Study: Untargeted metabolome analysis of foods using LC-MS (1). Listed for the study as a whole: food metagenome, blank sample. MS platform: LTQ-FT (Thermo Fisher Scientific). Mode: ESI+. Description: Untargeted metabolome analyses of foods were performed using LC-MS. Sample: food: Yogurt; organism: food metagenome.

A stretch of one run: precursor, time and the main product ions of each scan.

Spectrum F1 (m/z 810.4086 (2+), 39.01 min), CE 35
556.3533   4
597.4379   6
619.5463   6
641.2900   6
661.6957   5
676.0493   10
684.5466   7
709.6625   7
710.5230   30
711.3969   24
712.2495   11
720.1653   29
727.4600   6
737.3293   9
792.7558   4
793.5673   4
801.6586   100
865.8986   6
866.6480   9
883.5665   7
893.4355   12
1006.4512   8
1234.5551   13
1235.6619   7
1237.5983   6
1350.6003   6
1351.6205   4
1363.6123   6

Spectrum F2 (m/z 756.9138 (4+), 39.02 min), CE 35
575.4427   7
666.2059   2
698.1858   29
706.7969   2
711.4569   5
715.9429   76
782.2594   3
817.5351   13
818.1586   20
843.4517   3
887.8472   32
912.4878   3
924.6849   3
930.5656   100
954.2641   72
973.8572   2
993.7822   3
1039.7343   3
1903.9886   3
1956.7465   3
1968.7333   4
1982.1874   2
1990.9679   4
1997.0780   3
1998.1570   2
1999.2833   5

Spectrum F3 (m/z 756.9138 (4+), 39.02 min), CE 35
575.3736   6
602.1541   2
666.2996   4
698.1592   31
711.4614   4
716.0006   87
717.1020   2
728.6199   3
782.3805   3
817.7687   36
875.7513   2
887.9308   36
911.9592   5
912.8018   3
930.5958   100
948.3218   3
954.2798   77
955.1789   3
993.8618   3
1039.6313   2
1091.9753   4
1973.2551   33
1977.5198   3
1981.4249   4
1984.1930   5
1988.6217   18
1993.7810   13
1995.3688   3

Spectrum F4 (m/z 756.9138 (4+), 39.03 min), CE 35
575.4122   11
697.9737   22
706.7081   8
715.6841   63
817.5335   69
887.6641   28
911.8648   9
930.2877   100
953.9631   97
1890.3295   10
1919.6561   9
1925.0857   7
1928.1857   26
1934.6691   13
1940.5409   13
1959.5712   7
1961.2118   6
1970.2865   7
1971.0726   14
1972.8615   6
1975.4479   18
1977.7605   7
1982.0328   9
1983.2950   6
1985.4449   29
1987.3175   11
1994.2474   7
1995.6711   19

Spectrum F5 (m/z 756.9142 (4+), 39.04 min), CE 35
575.4012   7
665.8851   5
670.2535   7
697.9073   18
711.1844   10
715.7537   60
817.5926   34
843.6724   5
887.5627   21
912.2116   7
930.3525   74
954.0380   100
1039.7848   5
1091.7679   4
1864.7830   8
1891.0256   6
1920.1842   5
1946.5990   7
1959.9124   10
1967.8717   5
1972.8864   20
1976.5270   8
1981.7028   7
1983.7601   9
1995.8458   12
1997.2990   5
1998.3937   36
1999.0070   11

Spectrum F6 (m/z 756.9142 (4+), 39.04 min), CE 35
575.3847   6
666.0757   3
698.2156   27
706.5645   2
716.0010   84
817.4534   9
818.1115   25
887.9526   29
912.3560   3
930.6286   100
948.8472   2
954.2846   67
966.1529   3
1091.9539   2
1868.1136   3
1921.7333   2
1944.7289   2
1952.9269   3
1971.8185   3
1993.6091   2
1995.9716   12
1997.3098   9

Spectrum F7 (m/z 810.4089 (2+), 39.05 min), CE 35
556.3036   5
597.3867   5
619.5389   8
676.0800   13
684.6212   8
706.1024   4
709.7357   7
710.4583   19
711.5264   29
712.4761   11
719.9284   11
720.6508   17
727.5461   6
737.3372   7
793.0464   9
801.6662   100
802.5272   16
865.6974   4
866.5980   10
867.5959   5
883.5741   5
893.4048   15
894.5554   7
1006.6772   8
1234.6652   10
1235.6364   7
1237.6940   5
1350.6407   6

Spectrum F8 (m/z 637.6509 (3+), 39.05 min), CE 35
377.9845   2
518.0597   10
566.3519   6
567.0272   16
568.0403   2
572.2112   9
599.4672   5
605.1849   100
616.3149   4
672.9764   4
680.4510   3
728.5399   5
779.4797   6
794.1799   6
800.3819   2
849.4080   7
878.7352   5
1876.4589   4

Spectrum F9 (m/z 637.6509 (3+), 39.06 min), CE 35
518.1247   9
566.7729   18
567.5312   9
572.2943   9
599.3881   6
600.0962   2
605.2373   100
616.5385   4
673.1003   4
680.4129   4
728.6142   5
779.4366   6
780.5726   3
794.1667   6
849.3967   5
850.0779   3
878.7112   4

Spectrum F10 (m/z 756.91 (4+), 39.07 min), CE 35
575.3126   7
601.8554   6
665.9243   10
698.0016   21
715.8082   87
817.5720   29
887.6009   32
910.8365   5
912.1313   11
930.2510   100
948.2158   5
953.9741   78
1859.1945   6
1894.7693   33
1917.3634   11
1918.3910   22
1946.3158   10
1953.3524   5
1954.1605   5
1961.7814   12
1963.7058   8
1965.3601   9
1977.2511   7
1984.6062   5
1985.4323   14
1991.4290   8
1996.3033   6
1997.1654   18

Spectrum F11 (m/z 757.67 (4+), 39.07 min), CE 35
575.3560   6
601.8434   3
666.1375   4
698.1928   31
699.1289   4
711.5601   7
716.0085   100
728.4031   2
817.8143   48
887.9553   33
912.3132   7
930.0285   7
930.6667   100
948.2595   4
954.1794   68
954.8028   20
966.0375   3
993.8154   3
1091.9325   4
1908.1882   2
1912.0833   2
1916.9957   3
1918.5940   20
1972.2996   3
1986.7791   3
1990.2931   3
1991.0853   8
1999.5172   3

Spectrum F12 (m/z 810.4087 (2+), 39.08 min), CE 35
619.2922   9
620.0609   9
641.4230   10
675.9928   23
684.5833   9
709.7181   13
710.5226   43
711.5573   50
712.4238   21
719.8901   22
720.5948   23
727.5440   8
737.2199   12
792.8629   15
793.6682   11
801.4808   89
802.1185   100
866.4874   22
867.5024   9
883.5755   9
893.3362   27
894.4246   10
1006.5532   10
1234.5876   19
1235.6627   9
1237.6486   10
1350.5647   14
1351.7812   10

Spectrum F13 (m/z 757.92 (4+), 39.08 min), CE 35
575.2872   5
602.0530   3
698.2831   24
716.0715   87
817.9406   41
887.9587   25
888.6552   6
912.0833   4
912.8033   3
930.6763   100
931.8083   3
948.4421   3
954.1904   49
954.7973   24
966.5659   3
1039.5632   2
1926.8309   4
1932.9149   2
1951.5461   3
1971.4340   4
1980.8243   3
1988.1683   9
1989.2019   10
1992.5294   3
1995.9827   5

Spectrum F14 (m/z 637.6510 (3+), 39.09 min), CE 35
518.0373   11
566.3414   3
567.0588   27
572.4985   9
599.2119   3
599.8876   4
605.2425   100
616.6078   7
673.0938   2
680.0257   2
728.3801   2
729.0893   3
779.4182   7
780.5743   4
794.1814   6
800.2568   3
829.6590   2
849.8467   9
878.8283   5

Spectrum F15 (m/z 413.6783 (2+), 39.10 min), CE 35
132.0114   3
189.0569   4
285.2802   2
299.3070   5
308.3147   3
334.0739   4
341.7532   34
342.3851   10
347.0400   5
348.2262   2
355.7646   13
364.8365   61
366.1641   2
382.3518   4
390.8598   100
395.9571   4
404.7349   6
540.3907   18
541.4442   3
597.4121   35
598.4247   7
638.3421   5
656.2925   3
695.3110   53
696.4266   11
713.3601   9

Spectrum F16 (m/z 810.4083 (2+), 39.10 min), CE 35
556.3145   10
597.3956   11
619.4235   13
641.4713   11
675.8845   19
676.5650   11
684.6679   18
709.5474   11
710.5312   52
711.5732   57
712.5259   16
720.1837   44
727.4981   8
737.3713   20
793.2757   26
801.4511   100
802.1486   97
866.5377   25
867.5438   10
883.4601   12
893.4244   31
894.5356   15
1006.5268   12
1234.6298   23
1235.6240   18
1237.5831   12
1350.7064   14
1351.8611   9

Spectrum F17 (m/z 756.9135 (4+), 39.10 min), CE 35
575.3965   6
576.4100   3
698.2976   24
711.8022   4
716.0865   100
817.7715   35
818.4520   10
843.5338   2
887.9524   35
912.1394   3
913.0120   2
924.7155   2
930.2239   12
930.8392   89
953.7068   2
954.4643   82
965.9996   5
966.6469   3
994.0020   3
1091.9338   3
1904.7351   3
1921.5243   4
1935.4698   13
1947.8723   2
1976.9651   5
1991.3102   21
1998.6960   6
1999.9896   2

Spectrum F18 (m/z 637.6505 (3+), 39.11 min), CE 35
517.8665   12
518.5057   6
534.0710   4
566.5713   16
567.2103   33
568.2057   2
572.0781   7
572.7310   11
599.2635   12
600.0439   4
604.9915   100
605.6285   74
616.5596   8
617.4188   3
673.0877   4
680.4874   5
728.5311   8
779.5374   10
780.4955   4
794.1546   12
801.2903   2
830.1860   4
849.3652   11
850.1951   7
858.3538   4
878.8026   7
906.8281   2
1898.9318   3

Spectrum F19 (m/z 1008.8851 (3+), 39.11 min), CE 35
732.4866   17
782.1609   58
843.5450   16
930.4198   39
954.1736   28
993.9412   42
1039.6616   29
1040.7074   16
1091.8735   34
1160.4330   33
1197.9395   20
1225.7268   17
1226.5500   35
1331.4574   19
1462.7372   100
1463.7950   59
1853.2053   20
1908.7736   22
1920.4816   46
1960.3131   16
1966.4587   40
1968.8182   15
1970.6918   23
1972.3051   17
1972.9246   28
1974.1261   22
1996.1207   25
1998.7784   20

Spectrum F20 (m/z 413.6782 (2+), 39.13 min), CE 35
132.0521   4
189.1102   6
285.1888   3
299.1322   2
334.1022   4
341.7405   28
342.3730   10
355.8526   15
364.8698   64
382.5157   3
390.8766   100
395.8646   7
404.8451   7
475.1524   3
540.3061   20
541.3800   3
597.3597   27
598.4315   9
638.3336   4
695.3355   51
696.3576   15
713.3624   10
714.3403   3

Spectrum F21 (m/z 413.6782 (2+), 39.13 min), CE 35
132.1407   3
189.0907   5
290.2961   2
299.2141   5
308.2018   3
334.1640   3
341.7609   40
342.5098   9
347.0219   3
348.1128   2
355.8867   12
364.9199   50
365.8630   3
382.2046   3
390.9120   100
391.8881   4
396.1507   5
404.7938   6
475.3014   2
540.3526   17
541.4407   5
597.3201   22
598.4016   9
638.3781   4
656.3218   5
695.3247   44
696.3467   17
713.3687   10

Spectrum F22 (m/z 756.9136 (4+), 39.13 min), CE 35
575.3135   5
601.8395   3
698.2809   29
711.4600   3
716.1202   100
782.3482   3
818.0096   44
887.9782   31
892.5479   3
912.0635   3
930.7674   94
953.7830   6
954.4573   72
966.0516   11
966.7769   5
1039.6240   3
1900.7009   4
1931.6399   4
1937.3767   3
1956.3463   7
1959.9314   4
1974.9514   3
1975.8204   3
1980.0287   2
1982.1847   11
1993.8917   16
1997.0031   7
1999.7797   3

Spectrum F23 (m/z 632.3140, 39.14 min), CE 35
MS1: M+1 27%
196.9487   2
225.0460   8
241.0879   14
243.1301   11
259.0322   42
261.0194   7
354.1210   30
372.2404   34
390.2196   17
437.2654   2
455.1862   4
465.0458   12
467.1790   4
473.2976   4
482.6563   10
483.2632   100
486.1124   2
501.2408   77
568.2693   5
578.3291   6
586.4626   7
596.3341   30
614.2333   94

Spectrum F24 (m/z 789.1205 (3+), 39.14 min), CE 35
244.2397   4
504.3595   19
514.4765   14
571.9526   4
612.5784   17
613.6873   3
620.6347   5
670.2612   4
931.8176   100
933.8267   4
980.6015   5
1027.5616   14
1028.6365   4
1029.6697   5
1061.8524   79
1142.7000   16
1143.7357   7
1223.7197   9
1224.7645   5
1338.7377   7
1971.1346   4
1971.9576   6
1974.8622   9
1980.0756   12
1982.6818   10
1984.7638   4
1986.7401   6
1998.9417   6

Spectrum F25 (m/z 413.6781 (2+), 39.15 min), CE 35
132.0196   5
189.0600   5
285.2783   3
290.4471   2
299.3077   7
308.4039   4
334.3426   5
341.8832   49
346.8301   3
355.8620   19
357.3767   3
364.9233   73
366.5187   2
382.3945   4
390.7299   100
391.3842   28
395.7831   5
396.4104   3
404.8483   9
540.3107   22
541.4401   7
597.3568   35
598.4308   10
638.2979   7
656.3765   5
695.3278   66
696.2866   19
713.4276   9

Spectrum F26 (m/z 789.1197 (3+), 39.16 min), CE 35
244.0413   4
504.2277   15
514.5285   11
612.3218   11
613.1318   5
620.6044   3
669.7797   7
670.5314   3
931.8386   100
933.7082   3
980.4196   3
1027.5554   13
1029.6370   7
1061.9570   69
1142.6492   13
1143.7430   5
1223.6208   11
1224.8889   3
1338.7390   8
1752.6732   3
1916.8378   3
1946.4606   4
1975.8728   3
1985.0157   10
1986.6674   3
1988.9840   5
1992.6449   3
1999.7073   3

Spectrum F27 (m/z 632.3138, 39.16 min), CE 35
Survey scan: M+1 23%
196.9488   3
225.0559   11
241.0496   15
243.1377   10
259.0647   36
261.1490   8
326.1439   3
354.0822   30
372.2540   39
390.2512   16
455.1154   6
465.3037   6
473.2288   6
483.1794   100
501.3035   70
550.2271   3
568.1873   7
578.3118   5
586.3748   6
596.2026   42
614.3065   85

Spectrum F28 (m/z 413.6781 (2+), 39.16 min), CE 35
132.0449   5
189.1215   5
285.2291   5
299.0950   7
308.2118   2
334.4487   5
341.9808   54
346.8096   3
355.8042   25
364.9030   84
365.8332   8
382.3104   3
390.7515   100
391.4752   42
396.0042   8
404.8356   11
540.3348   19
541.3979   7
597.3458   34
598.4103   15
599.5661   3
638.3200   8
656.4045   6
695.2590   69
696.3354   18
697.2702   4
713.3209   12
714.4590   3

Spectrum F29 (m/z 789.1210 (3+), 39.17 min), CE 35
504.3211   15
514.4238   11
572.0025   7
612.3651   26
620.5577   5
669.0622   4
670.0673   12
931.6304   100
1027.6169   24
1029.5349   7
1061.7861   87
1142.6384   25
1223.5393   12
1338.7223   8
1892.9847   6
1907.3400   9
1922.8665   4
1946.8308   4
1964.1257   6
1973.9202   4
1974.8944   4
1981.6140   4
1982.3494   4
1988.0481   11
1991.1467   27
1992.2758   7
1994.0696   7
1997.3812   6

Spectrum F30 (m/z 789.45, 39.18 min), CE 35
244.1678   32
466.2892   5
504.3188   100
505.4303   4
514.3945   68
515.0065   26
562.9924   8
564.2170   6
565.0595   7
571.9807   17
603.4562   12
604.4470   5
612.5208   98
613.6415   17
620.7737   26
643.5019   6
653.9273   14
656.0903   8
661.1478   20
669.0963   15
669.9564   68
670.5583   10
671.6417   7
675.0368   5
708.4895   8
737.2278   5
740.7399   20
757.0037   8

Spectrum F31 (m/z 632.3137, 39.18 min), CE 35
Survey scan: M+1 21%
197.1059   4
225.1191   12
241.1595   16
243.0889   14
259.0420   34
261.0671   7
326.1363   6
354.2054   34
372.2485   39
390.2549   17
437.3231   2
455.3289   9
465.1761   12
473.2884   4
483.1808   100
501.1886   76
550.2391   3
567.6597   2
568.3218   3
578.3079   4
586.4546   10
596.2379   43
614.2149   78

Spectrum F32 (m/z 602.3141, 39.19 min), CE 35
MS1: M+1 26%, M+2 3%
228.0642   2
244.0884   5
358.1618   9
359.2106   3
443.3016   9
453.3588   2
454.2678   4
471.2227   100
567.2535   4
584.2957   10
585.2874   22

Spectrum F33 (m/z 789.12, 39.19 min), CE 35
244.1792   26
482.1898   4
504.3257   94
514.4224   54
515.5548   7
540.0402   4
563.0444   10
571.9982   10
603.3607   7
604.5398   9
607.1762   7
612.5159   100
613.5462   13
614.4805   10
620.5003   35
640.5640   9
661.0977   9
664.5627   4
669.9805   39
671.5700   6
715.9518   7
720.7604   4
740.4517   13
748.3909   5
749.9130   16
757.4979   10
761.9589   18
764.6198   16

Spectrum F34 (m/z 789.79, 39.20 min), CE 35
244.2003   29
407.3410   5
465.7505   6
504.3398   81
505.5190   14
514.3641   47
515.0728   24
522.5466   5
563.1824   9
572.1874   37
577.6927   4
611.2737   4
612.6312   100
613.6354   11
620.5828   19
621.5580   7
656.3204   4
665.2540   4
668.9590   17
670.0299   59
670.9193   5
678.5472   5
715.4151   4
740.9382   9
741.9197   4
754.2724   6
756.0473   4
757.7334   7

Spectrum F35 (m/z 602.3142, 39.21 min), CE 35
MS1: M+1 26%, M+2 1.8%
227.9941   2
244.1483   6
358.1719   9
443.2399   7
454.2663   5
471.2287   100
567.2503   3
584.3237   9
585.3272   17

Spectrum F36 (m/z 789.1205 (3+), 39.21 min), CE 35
504.3386   17
514.3704   7
571.9251   6
612.5297   12
669.9450   6
931.5855   100
933.4579   7
980.3641   5
1027.4940   12
1029.7109   8
1061.6792   84
1142.7000   16
1223.7349   15
1338.7538   16
1811.8231   6
1898.7058   10
1928.7247   7
1942.3702   6
1957.2179   7
1957.8973   13
1959.3483   7
1969.5868   6
1971.6648   30
1980.4216   9
1983.0875   6
1990.8782   7
1993.1727   7
1998.4098   12

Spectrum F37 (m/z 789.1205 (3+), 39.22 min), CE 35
244.1270   5
504.2928   14
505.2520   4
514.5572   14
572.0458   6
612.6838   19
620.6131   5
669.1049   3
670.1046   8
740.7545   3
882.1277   4
931.8218   100
932.6855   15
933.5987   5
1027.5453   13
1028.5840   4
1029.5442   6
1061.6638   38
1062.4254   53
1142.6866   13
1143.5640   7
1223.6335   8
1224.7112   4
1338.7471   8
1905.8549   7
1952.7629   5
1966.5294   4
1974.5795   3

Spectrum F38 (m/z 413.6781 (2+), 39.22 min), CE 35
132.0292   4
189.0677   3
299.3388   4
308.2751   2
334.3583   4
341.9275   35
346.9412   2
348.1075   3
350.9126   2
355.8441   17
364.8821   57
365.8848   4
390.8744   100
391.8546   8
396.0370   5
404.8730   9
540.2659   14
541.3531   4
597.3160   24
598.4130   9
638.3433   7
695.3047   45
696.3113   13
713.3506   8
714.4026   3

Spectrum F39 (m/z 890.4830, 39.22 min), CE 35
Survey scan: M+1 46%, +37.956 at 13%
371.2084   3
452.0886   5
470.1347   5
488.2991   4
511.3917   3
541.1369   4
542.3759   3
551.2723   14
555.4280   3
559.1677   4
569.3326   30
571.3167   4
587.2794   27
594.1221   5
612.2236   6
622.4172   17
640.3009   42
658.3470   39
660.3864   3
705.2084   4
723.3731   37
741.3638   73
759.3275   58
768.4382   6
792.9464   4
836.3466   13
854.3135   40
872.4577   100

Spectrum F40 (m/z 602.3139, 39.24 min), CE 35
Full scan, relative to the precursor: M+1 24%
244.1270   5
358.2145   9
359.3280   4
443.2722   13
454.2001   5
471.2454   100
567.2974   4
568.4071   2
584.3769   8
585.3060   19

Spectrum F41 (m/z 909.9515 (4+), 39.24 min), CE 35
464.2297   6
577.2802   5
877.0214   24
978.5795   12
1021.1443   47
1058.8361   100
1060.0566   3
1081.9786   2
1087.8286   17
1125.9524   6
1878.4999   2
1914.5983   6
1968.0953   2
1983.8402   5
1986.1757   3
1986.9138   3
1991.0413   12
1993.1990   3

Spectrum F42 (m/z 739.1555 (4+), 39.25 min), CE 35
652.1525   3
666.3374   2
669.7833   46
682.1920   4
688.5904   3
699.7016   7
706.5208   61
707.9098   3
728.7772   3
756.2883   7
812.5565   5
813.3333   5
826.4550   16
851.7142   3
868.9812   30
869.6784   3
892.7131   100
893.4587   3
903.2161   9
941.0606   13
941.7706   25
1930.1686   8
1931.0797   5
1959.7335   20
1963.8230   4
1975.1285   8
1977.4318   5
1988.5603   6

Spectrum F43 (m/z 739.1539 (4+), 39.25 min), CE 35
652.2075   6
669.8663   44
682.4274   2
699.6459   6
701.7468   2
706.5942   53
707.6398   5
756.3295   6
826.4731   16
869.1828   27
892.8316   100
903.2287   3
941.2481   5
941.8740   27
1954.7382   5
1969.1882   3
1984.6674   7

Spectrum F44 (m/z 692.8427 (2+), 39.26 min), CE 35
372.3535   8
503.2800   42
587.5984   10
591.4282   7
592.6922   21
593.4215   9
601.6013   72
602.5027   13
613.3403   23
627.4240   68
641.4457   7
659.4126   43
675.5838   10
680.0682   19
683.2560   22
683.9197   9
726.4990   59
754.5400   9
772.5004   11
881.9099   10
882.5328   100
924.5132   15
996.4726   13
1016.4407   27
1038.5552   13
1124.3634   12
1145.6152   17
1253.5581   10

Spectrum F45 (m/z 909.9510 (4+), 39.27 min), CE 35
464.3412   6
577.3434   4
794.0958   2
810.2360   3
872.3502   4
876.8968   31
940.5834   3
975.8292   2
978.2759   11
1021.0627   41
1058.7076   100
1059.4138   4
1060.3923   3
1082.3341   2
1087.7435   19
1119.7676   3
1125.6909   4
1973.2566   9
1975.9329   3
1989.9913   3
1991.3801   80
1992.8850   2
1997.3148   6

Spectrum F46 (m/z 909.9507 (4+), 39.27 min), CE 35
464.1546   7
577.3624   2
794.4838   3
816.1949   2
877.0125   29
969.2553   2
978.4519   12
1021.1058   32
1058.8459   100
1060.1631   3
1087.8245   15
1125.8730   6
1924.5598   3
1993.6302   4
1998.4435   4

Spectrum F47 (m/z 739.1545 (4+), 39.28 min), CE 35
652.0942   6
669.7941   46
676.2234   2
682.3669   4
688.4738   2
699.3692   5
706.5449   46
707.5303   3
756.3747   7
810.2800   2
812.0402   3
826.4791   12
869.0395   28
892.7484   100
903.0879   4
941.4467   22
942.1078   10
1909.4969   15
1938.1534   19
1962.4578   5
1968.6917   5
1974.6749   3
1978.9965   6
1980.8268   4
1984.4631   2
1995.4869   6
1998.3206   63
1999.1643   5

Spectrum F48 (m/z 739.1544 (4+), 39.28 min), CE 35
652.0111   5
669.8642   40
682.5261   4
699.6650   7
702.1481   3
706.6189   51
756.3690   7
826.5447   16
869.1661   27
892.8757   100
940.9206   4
941.8710   35
1939.7322   8
1941.0460   3
1958.2756   3
1962.4563   10
1968.4568   2
1978.5677   2
1988.9857   3
1992.3446   5
1996.2701   7
1997.5111   4

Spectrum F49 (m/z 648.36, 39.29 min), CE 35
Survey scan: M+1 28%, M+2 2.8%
216.0832   5
285.1810   14
302.1140   3
303.1855   5
317.1730   3
370.1887   8
371.2430   4
380.3038   4
388.1970   3
398.1069   63
415.3700   13
416.2659   24
433.2249   13
464.1953   7
481.2799   24
482.2565   7
489.2698   4
499.3265   49
504.3900   3
517.3577   100
540.4587   4
549.2360   7
557.9380   28
594.1884   7
612.2571   15
630.4002   94
631.3420   4
639.7407   4

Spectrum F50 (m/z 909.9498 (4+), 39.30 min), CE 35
464.3171   5
577.3298   4
872.6133   2
876.9947   29
978.3986   9
1021.1252   42
1021.9118   4
1058.7848   100
1059.5339   6
1087.8733   19
1910.5094   3
1919.6793   2
1942.8954   2
1957.4191   4
1960.5389   24
1970.2351   3
1972.3663   3
1984.6233   3
1990.1082   2
1992.0289   2
1994.4393   4
1995.3138   5

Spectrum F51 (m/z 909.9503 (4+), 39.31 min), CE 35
464.2030   6
577.3799   3
872.6591   3
876.9075   25
877.8392   4
978.3511   9
1021.1055   29
1058.7277   100
1081.9060   4
1087.7764   10
1125.5569   4
1842.0302   5
1859.7596   3
1890.6877   5
1900.6492   2
1909.4836   26
1935.3459   8
1954.7443   3
1957.0985   2
1961.0814   8
1968.5385   2
1969.5995   6
1973.5100   30
1974.5579   5
1976.0076   3
1984.9135   11
1994.0066   3
1997.0900   10
